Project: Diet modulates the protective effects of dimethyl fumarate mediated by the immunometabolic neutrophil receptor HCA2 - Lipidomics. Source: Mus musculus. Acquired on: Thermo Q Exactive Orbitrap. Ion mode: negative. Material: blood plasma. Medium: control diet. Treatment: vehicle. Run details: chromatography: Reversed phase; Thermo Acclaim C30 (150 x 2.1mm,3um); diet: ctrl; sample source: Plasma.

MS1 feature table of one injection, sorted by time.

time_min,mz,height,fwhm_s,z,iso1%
9.58,1015.509,2.0e5,25,-,-
9.58,2488.686,1.8e5,21,-,-
9.58,2534.688,1.7e5,35,-,-
9.58,2608.673,1.5e5,18,-,-
9.64,1862.072,5.7e5,18,1,110
9.64,985.472,5.5e5,15,-,-
9.64,2452.689,5.5e5,15,1,99
9.64,2682.641,5.3e5,12,-,-
9.64,730.541,4.3e5,18,-,-
9.64,1703.148,3.8e5,15,1,91
9.64,2529.664,3.6e5,28,-,-
9.64,1761.121,3.5e5,21,1,83
9.64,2477.704,3.4e5,19,1,107
9.64,2614.663,3.4e5,15,1,105
9.64,967.552,3.2e5,24,-,-
9.64,1628.082,3.0e5,14,-,-
9.64,2520.664,3.0e5,15,-,-
9.64,1719.146,2.5e5,22,1,92
9.64,2544.662,2.5e5,18,1,81
9.64,2540.676,2.4e5,18,-,-
9.64,2516.696,2.3e5,18,-,-
9.64,2562.654,2.2e5,24,1,93
9.64,2522.681,2.1e5,21,1,104
9.64,2502.721,1.7e5,21,-,-
9.64,2504.686,1.6e5,21,-,-
9.64,2662.639,1.3e5,24,-,-
9.64,2620.634,1.2e5,21,-,-
9.71,814.501,6.8e5,14,1,46
9.71,343.995,5.3e5,44,-,-
9.71,1805.101,4.6e5,21,1,102
9.71,808.512,3.2e5,17,-,-
9.71,921.567,2.9e5,35,-,-
9.71,2612.654,2.2e5,28,-,-
9.71,2601.652,2.1e5,28,1,167
9.71,2645.636,2.0e5,14,1,132
9.71,943.511,2.0e5,18,-,-
9.71,1930.059,1.9e5,17,-,-
9.71,1665.183,9.0e4,27,-,-
9.77,756.519,6.5e5,14,1,47
9.77,1089.514,5.9e5,14,1,53
9.77,899.567,4.1e5,10,-,-
9.77,878.554,2.4e5,13,-,-
9.77,1157.499,2.0e5,13,-,-
9.77,1831.110,1.7e5,18,1,106
9.77,2590.662,1.6e5,27,1,100
9.77,1873.087,1.5e5,13,-,-
9.82,1748.109,5.7e5,13,1,108
9.82,990.568,4.4e5,33,-,-
9.82,1770.089,3.3e5,10,-,-
9.82,1683.145,3.0e5,13,-,-
9.82,1751.127,2.5e5,13,-,-
9.82,1625.162,2.2e5,13,-,-
9.82,736.550,1.9e5,17,-,-
9.82,1692.148,1.8e5,13,-,-
9.82,1817.110,1.6e5,13,1,102
9.82,1838.076,1.5e5,13,-,-
9.82,1808.115,1.4e5,17,-,-
9.82,904.570,1.3e5,13,-,-
9.82,1875.095,1.3e5,13,-,-
9.82,1722.117,1.2e5,16,-,-
9.87,1065.514,6.7e5,16,1,59
9.87,867.598,6.3e5,40,1,37
9.87,1646.131,5.3e5,25,1,62
9.87,976.552,4.6e5,16,1,57
9.87,1713.112,4.5e5,17,1,78
9.87,1032.540,4.0e5,26,1,53
9.87,1724.108,3.9e5,10,1,133
9.87,1657.133,3.6e5,17,1,94
9.87,791.608,3.5e5,13,-,-
9.87,919.618,3.1e5,13,1,44
9.87,1781.102,2.4e5,13,1,119
9.87,1619.107,1.9e5,13,-,-
9.87,1850.090,1.7e5,10,-,-
9.87,966.563,1.6e5,29,-,-
9.87,946.534,1.3e5,13,-,-
9.87,1655.131,1.2e5,16,-,-
9.87,1917.074,1.2e5,13,-,-
9.87,894.549,1.2e5,25,-,-
9.87,1861.097,8.9e4,23,-,-
9.93,1133.501,3.3e5,13,1,51
9.93,888.614,3.0e5,16,1,51
9.93,1044.539,2.4e5,13,1,50
9.93,938.536,2.3e5,29,1,57
9.93,1100.527,2.3e5,19,1,59
9.93,1058.556,2.2e5,29,-,-
9.93,900.501,1.7e5,13,-,-
9.93,1002.571,1.5e5,19,-,-
9.93,1112.528,1.2e5,13,-,-
9.93,935.587,1.1e5,16,-,-
9.93,1069.557,8.3e4,16,-,-
9.99,708.547,4.4e5,13,-,-
9.99,845.529,3.4e5,13,-,-
9.99,832.514,2.6e5,16,1,48
9.99,1168.514,1.3e5,23,-,-
9.99,1629.114,8.4e4,16,-,-
10.04,816.518,5.0e5,26,1,51
10.04,916.534,2.2e5,13,-,-
10.04,952.494,1.8e5,16,-,-
10.04,1006.522,1.8e5,25,1,40
10.04,1074.508,1.1e5,19,-,-
10.09,1016.544,5.9e5,12,1,58
10.09,774.545,4.9e5,9,-,-
10.09,726.547,3.9e5,16,1,44
10.09,1084.530,3.4e5,12,1,51
10.09,873.550,1.9e5,12,-,-
10.09,1716.147,1.8e5,19,-,-
10.09,1733.143,1.7e5,27,-,-
10.09,798.545,1.6e5,12,-,-
10.09,1152.517,1.6e5,12,-,-
10.09,1666.150,1.5e5,12,-,-
10.09,1570.134,1.2e5,12,1,96
10.09,1791.118,7.6e4,16,1,159
10.15,1020.540,5.9e5,16,-,-
10.15,1584.165,5.2e5,13,1,109
10.15,1581.171,3.5e5,12,-,-
10.15,1088.527,3.4e5,16,-,-
10.15,1606.182,3.2e5,13,1,114
10.15,1588.160,2.9e5,13,1,89
10.15,1679.177,2.9e5,24,-,-
10.15,1649.162,2.8e5,12,-,-
10.15,767.544,2.5e5,19,-,-
10.15,1747.157,2.5e5,13,-,-
10.15,1674.171,2.4e5,9,-,-
10.15,1596.159,2.3e5,13,1,100
10.15,790.540,2.3e5,12,-,-
10.15,826.599,2.1e5,16,-,-
10.15,1656.147,2.1e5,13,-,-
10.15,702.546,2.1e5,30,-,-
10.15,1743.167,2.0e5,16,-,-
10.15,1788.133,2.0e5,16,-,-
10.15,1600.161,1.9e5,19,1,85
10.15,1814.142,1.6e5,17,-,-
10.15,794.536,1.4e5,26,-,-
10.15,1156.515,1.4e5,16,-,-
10.15,1736.135,1.3e5,16,1,115
10.15,1811.155,1.2e5,13,-,-
10.15,1802.133,1.2e5,13,-,-
10.19,293.176,4.7e5,17,-,-
10.19,1042.561,4.6e5,13,-,-
10.19,806.539,3.4e5,13,-,-
10.19,786.531,3.1e5,16,-,-
10.19,991.572,2.8e5,29,1,42
10.19,910.578,2.7e5,33,1,63
10.19,1110.547,2.5e5,13,-,-
10.19,1626.175,2.2e5,20,1,74
10.19,1758.154,2.1e5,23,1,75
10.19,924.590,1.9e5,37,-,-
10.19,1516.110,1.9e5,13,1,88
10.19,1059.559,1.5e5,29,-,-
10.19,1676.184,1.4e5,20,-,-
10.19,978.566,1.3e5,26,-,-
10.19,1632.197,1.3e5,13,1,118
10.19,877.647,1.3e5,23,-,-
10.19,1827.142,1.2e5,16,-,-
10.19,1696.166,1.1e5,23,-,-
10.19,783.575,9.8e4,17,-,-
10.19,1532.107,7.7e4,16,-,-
10.26,752.525,5.7e5,13,-,-
10.26,774.535,5.1e5,21,-,-
10.26,1648.185,3.6e5,13,-,-
10.26,1718.163,3.5e5,17,1,112
10.26,1787.153,3.1e5,17,-,-
10.26,1855.133,1.2e5,30,-,-
10.26,1924.109,1.0e5,16,-,-
10.31,1650.178,6.4e5,13,1,103
10.31,1916.144,5.4e5,14,1,120
10.31,1646.175,4.9e5,20,-,-
10.31,895.579,4.7e5,18,-,-
10.31,1662.168,4.6e5,10,-,-
10.31,1688.185,4.0e5,14,1,114
10.31,1704.149,2.4e5,14,1,95
10.31,1731.163,2.2e5,20,-,-
10.31,1637.158,1.8e5,31,-,-
10.31,920.602,1.1e5,16,-,-
10.37,911.567,6.8e5,14,-,-
10.37,1721.159,6.4e5,14,1,101
10.37,1622.176,6.2e5,18,1,108
10.37,2447.740,5.7e5,18,1,51
10.37,922.619,5.5e5,14,1,63
10.37,955.555,5.3e5,17,-,-
10.37,2445.740,4.8e5,10,-,-
10.37,960.596,4.6e5,14,1,53
10.37,844.594,4.5e5,28,1,24
10.37,2515.729,3.9e5,20,-,-
10.37,1677.185,3.8e5,14,1,118
10.37,1789.144,3.7e5,10,1,68
10.37,2513.725,3.7e5,14,-,-
10.37,2598.683,7.5e4,27,-,-
10.42,773.536,6.5e5,17,-,-
10.42,536.505,6.2e5,14,-,-
10.42,1749.130,5.1e5,10,1,48
10.42,1512.120,5.0e5,21,-,-
10.42,914.536,4.7e5,14,-,-
10.42,792.577,3.3e5,17,-,-
10.42,2471.746,2.3e5,24,-,-
10.42,1522.137,2.1e5,20,1,102
10.42,2347.716,1.5e5,21,-,-
10.42,1024.523,1.3e5,17,-,-
10.49,1774.143,4.8e5,14,1,131
10.49,892.536,4.0e5,14,-,-
10.49,1674.109,3.2e5,11,1,125
10.49,1843.133,2.6e5,11,-,-
10.49,1572.155,1.4e5,34,-,-
10.49,2507.705,1.3e5,21,-,-
10.55,2298.706,7.0e5,11,-,-
10.55,2397.735,6.5e5,18,1,126
10.55,1548.157,4.5e5,15,1,73
10.55,1584.122,4.1e5,18,-,-
10.55,1535.176,3.9e5,15,1,76
10.55,728.526,3.5e5,11,-,-
10.55,2465.730,3.1e5,37,1,159
10.55,2365.701,2.8e5,14,-,-
10.55,1574.171,2.4e5,18,-,-
10.55,1562.135,1.5e5,18,1,122
10.60,2459.695,7.2e5,14,1,131
10.60,750.544,6.5e5,17,-,-
10.60,745.504,6.2e5,17,1,45
10.60,821.565,4.4e5,17,-,-
10.60,796.547,4.1e5,14,1,53
10.60,1647.151,3.7e5,14,1,79
10.60,1554.125,3.3e5,14,1,101
10.60,1578.166,3.0e5,18,1,79
10.60,1603.168,2.7e5,14,-,-
10.60,2406.717,1.3e5,14,1,121
10.66,2349.736,6.5e5,13,1,138
10.66,1768.116,5.9e5,14,1,100
10.66,2528.683,5.1e5,14,1,67
10.66,1008.541,5.0e5,24,-,-
10.66,2417.724,4.1e5,10,1,148
10.66,886.581,4.1e5,17,-,-
10.66,812.543,2.4e5,20,-,-
10.66,1582.143,2.4e5,14,-,-
10.66,862.535,1.8e5,14,-,-
10.66,1836.103,1.7e5,14,1,129
10.66,1103.573,1.5e5,14,-,-
10.66,934.534,1.4e5,14,-,-
10.72,760.529,6.2e5,14,-,-
10.72,1726.142,4.9e5,20,-,-
10.72,2441.727,4.9e5,20,1,119
10.72,844.607,4.5e5,17,-,-
10.72,2420.735,2.6e5,30,-,-
10.72,767.609,2.5e5,13,-,-
10.72,1728.147,2.2e5,28,-,-
10.72,2536.720,1.8e5,27,-,-
10.76,2373.736,6.8e5,10,1,139
10.76,2560.729,4.4e5,16,1,98
10.76,808.551,3.8e5,20,1,69
10.76,2468.742,3.4e5,17,-,-
10.76,1689.186,3.3e5,16,-,-
10.76,858.523,2.3e5,14,-,-
10.83,2519.760,4.9e5,22,-,-
10.83,936.597,4.6e5,20,-,-
10.83,274.981,3.7e5,14,-,-
10.83,1572.530,3.1e5,11,-,-
10.83,2410.715,2.1e5,20,1,106
10.83,303.233,9.2e4,34,-,-
10.89,1678.203,5.2e5,14,1,100
10.89,795.519,5.1e5,17,1,62
10.89,1654.156,3.8e5,14,1,132
10.89,700.528,3.7e5,13,-,-
10.89,1681.175,3.0e5,14,-,-
10.89,275.092,2.8e5,14,-,-
10.89,896.603,2.4e5,14,-,-
10.89,984.554,2.1e5,14,-,-
10.89,2490.757,1.7e5,14,-,-
10.89,1102.772,1.3e5,14,-,-
10.94,2612.747,6.0e5,14,-,-
10.94,1803.167,5.7e5,17,-,-
10.94,821.592,5.0e5,14,-,-
10.94,2499.777,3.7e5,14,1,137
10.94,2568.767,3.4e5,10,-,-
10.94,2559.727,2.6e5,16,-,-
10.94,1724.148,2.0e5,14,1,70
10.94,1749.154,1.9e5,14,-,-
10.94,1794.138,1.5e5,23,1,112
10.99,948.596,6.6e5,13,1,55
10.99,840.611,3.1e5,30,1,65
10.99,2586.743,2.5e5,17,-,-
10.99,1697.164,2.0e5,20,-,-
11.05,1776.159,6.1e5,22,1,80
11.05,2453.776,4.2e5,31,-,-
11.05,2562.739,4.1e5,9,1,99
11.05,793.621,3.8e5,25,-,-
11.05,1624.193,1.3e5,12,-,-
11.09,2376.754,3.8e5,10,1,79
11.09,1634.178,2.6e5,23,-,-
11.09,2485.759,2.0e5,16,-,-
11.09,2459.741,1.8e5,19,-,-
11.09,283.264,1.4e5,27,-,-
11.09,798.606,1.1e5,35,-,-
11.14,266.981,6.7e5,13,-,-
11.14,267.092,5.5e5,13,-,-
11.14,831.244,4.7e5,14,-,-
11.14,266.869,4.3e5,13,3,73
11.14,1017.521,4.0e5,19,-,-
11.14,872.605,2.9e5,13,-,-
11.14,279.233,2.9e5,13,-,-
11.14,404.298,2.6e5,13,-,-
11.14,1660.206,2.5e5,16,1,134
11.14,404.047,2.5e5,13,2,55
11.14,584.526,2.4e5,11,-,-
11.14,267.084,1.7e5,11,-,-
11.14,762.542,1.7e5,19,-,-
11.14,1746.144,1.5e5,23,-,-
11.14,267.314,1.4e5,11,-,-
11.14,266.861,1.3e5,16,-,-
11.17,2417.788,2.8e5,11,1,75
11.17,1698.187,2.4e5,20,-,-
11.17,699.496,2.3e5,19,-,-
11.17,1129.591,2.2e5,23,-,-
11.17,266.972,1.9e5,13,-,-
11.17,2391.744,1.7e5,17,1,186
11.17,274.534,1.5e5,16,-,-
11.17,2461.731,1.3e5,19,-,-
11.17,274.423,1.1e5,14,3,67
11.17,274.527,8.6e4,14,-,-
11.22,581.527,6.0e5,9,-,-
11.22,1606.156,5.8e5,19,1,91
11.22,743.547,5.3e5,17,-,-
11.22,960.549,2.5e5,25,-,-
11.22,1648.193,2.2e5,11,-,-
11.22,1635.173,1.8e5,19,-,-
11.22,2486.738,1.5e5,19,-,-
11.22,274.646,1.2e5,14,-,-
11.27,912.593,5.7e5,29,1,59
11.27,736.528,3.3e5,12,-,-
11.27,838.556,2.8e5,35,-,-
11.27,1659.168,1.6e5,19,-,-
11.27,2434.751,1.3e5,12,-,-
11.32,2406.709,6.5e5,9,1,90
11.32,1391.927,6.0e5,12,1,96
11.32,2475.695,3.4e5,12,-,-
11.32,724.531,2.1e5,12,-,-
11.32,1578.148,1.9e5,9,-,-
11.32,1701.163,1.7e5,29,1,94
11.32,1676.148,1.5e5,19,1,63
11.37,792.556,5.6e5,15,1,49
11.37,902.516,4.9e5,15,1,48
11.37,1688.104,4.8e5,9,1,100
11.37,2605.727,4.0e5,15,1,126
11.37,980.585,2.2e5,25,1,65
11.37,1756.090,2.1e5,16,1,143
11.37,2673.716,1.5e5,19,1,181
11.37,915.573,1.5e5,16,-,-
11.37,1769.148,1.4e5,12,1,102
11.37,1834.162,1.3e5,12,1,61
11.37,1651.173,1.3e5,12,-,-
11.37,1825.081,1.2e5,12,-,-
11.37,1814.129,7.4e4,12,-,-
11.37,807.586,7.4e4,12,-,-
11.43,1888.133,4.7e5,19,1,109
11.43,888.549,3.2e5,19,1,47
11.43,1956.122,2.6e5,13,1,122
11.43,902.554,2.4e5,16,1,41
11.43,970.504,2.4e5,10,1,53
11.43,1776.159,1.8e5,19,1,105
11.43,1048.571,1.8e5,22,1,58
11.43,931.550,1.7e5,12,-,-
11.43,2742.697,1.5e5,12,1,76
11.43,1844.144,1.4e5,13,1,84
11.43,1742.129,1.4e5,16,1,108
11.43,1028.538,1.4e5,19,-,-
11.43,1837.132,9.8e4,19,1,78
11.43,1726.146,9.7e4,19,-,-
11.43,1766.180,9.6e4,32,1,127
11.43,1810.116,9.3e4,19,1,110
11.43,1906.124,8.5e4,19,-,-
11.43,942.610,8.3e4,12,-,-
11.43,1879.110,7.9e4,13,-,-
11.43,946.582,6.5e4,16,-,-
11.43,1912.133,6.0e4,16,1,135
11.47,1170.532,5.7e5,19,1,61
11.47,876.538,4.7e5,16,1,47
11.47,956.540,2.7e5,19,1,43
11.47,990.571,2.4e5,25,1,55
11.47,1594.143,1.8e5,13,1,90
11.47,944.527,1.7e5,12,-,-
11.47,2024.107,1.7e5,16,-,-
11.47,1116.562,1.7e5,19,1,42
11.47,960.598,1.4e5,12,-,-
11.47,983.558,1.4e5,47,-,-
11.47,1184.548,1.3e5,12,-,-
11.47,815.635,1.1e5,12,-,-
11.47,1051.546,1.1e5,50,1,77
11.47,1160.501,1.0e5,12,-,-
11.47,1010.596,9.4e4,16,-,-
11.47,1164.513,8.3e4,12,-,-
11.47,1096.526,8.1e4,13,-,-
11.53,1238.516,3.2e5,19,1,52
11.53,1024.527,1.8e5,19,1,54
11.53,1306.504,1.7e5,12,-,-
11.53,1058.557,1.4e5,22,-,-
11.53,1092.513,1.1e5,16,-,-
11.53,1695.202,9.0e4,13,-,-
11.53,940.553,8.7e4,16,-,-
11.53,1119.533,8.6e4,46,-,-
11.53,1374.491,8.6e4,12,-,-
11.59,792.580,5.4e5,16,1,49
11.59,908.599,3.9e5,16,1,51
11.59,789.616,2.8e5,18,1,48
